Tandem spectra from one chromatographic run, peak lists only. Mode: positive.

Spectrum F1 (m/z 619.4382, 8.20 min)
MAJOR (over 30%): 540.0067 619.4387. MODERATE (10 to 30%): 393.9734 475.9954 477.9877 558.0161. MINOR (up to 10%): 245.9396 289.9430 331.9554 333.9496 351.9550 353.9575 371.9713 413.9784 415.9722 455.9846 457.9785 478.9908 541.0125.

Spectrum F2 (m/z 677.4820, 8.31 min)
MAJOR (over 30%): 677.4816. MODERATE (10 to 30%): 184.0721. MINOR (up to 10%): 675.4720.

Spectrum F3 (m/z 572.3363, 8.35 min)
MAJOR (over 30%): 134.0593 341.3049. MODERATE (10 to 30%): 136.0741 232.0356 306.0733 342.3080 572.3328. MINOR (up to 10%): 152.0690 554.3228.

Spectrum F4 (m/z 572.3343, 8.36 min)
MAJOR (over 30%): 341.3055. MODERATE (10 to 30%): 134.0593 136.0753 232.0341 306.0725 342.3086 572.3344. MINOR (up to 10%): 106.0640 135.0653 152.0723 554.3237.

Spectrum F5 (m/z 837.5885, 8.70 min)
MAJOR (over 30%): 837.5909. MINOR (up to 10%): 184.0730.

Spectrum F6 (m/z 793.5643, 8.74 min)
MAJOR (over 30%): 793.5649. MINOR (up to 10%): 184.0737 277.2132 335.2611 351.2588 611.4713.

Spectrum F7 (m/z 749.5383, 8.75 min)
MAJOR (over 30%): 749.5383.

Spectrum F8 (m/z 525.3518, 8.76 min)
MAJOR (over 30%): 525.3502. MINOR (up to 10%): 184.0733.

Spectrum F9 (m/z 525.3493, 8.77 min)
MAJOR (over 30%): 525.3499.

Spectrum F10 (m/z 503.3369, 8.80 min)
MAJOR (over 30%): 503.3367.

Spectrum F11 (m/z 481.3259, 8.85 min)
MAJOR (over 30%): 481.3256. MINOR (up to 10%): 481.2802.

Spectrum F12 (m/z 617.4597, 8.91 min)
MAJOR (over 30%): 617.4600. MODERATE (10 to 30%): 540.0059. MINOR (up to 10%): 184.0725 229.9254 289.9437 291.9391 329.9571 331.9557 351.9598 353.9553 371.9698 393.9693 413.9709 415.9744 416.9563 455.9861 457.9875 475.9940 477.9904 558.0164 615.5826.

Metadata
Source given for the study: food metagenome
Instrument: maXis
Extract: ethanol-water
Method: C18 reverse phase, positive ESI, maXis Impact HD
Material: food
Title: GFOP - Food - Plate1-26;28
MassIVE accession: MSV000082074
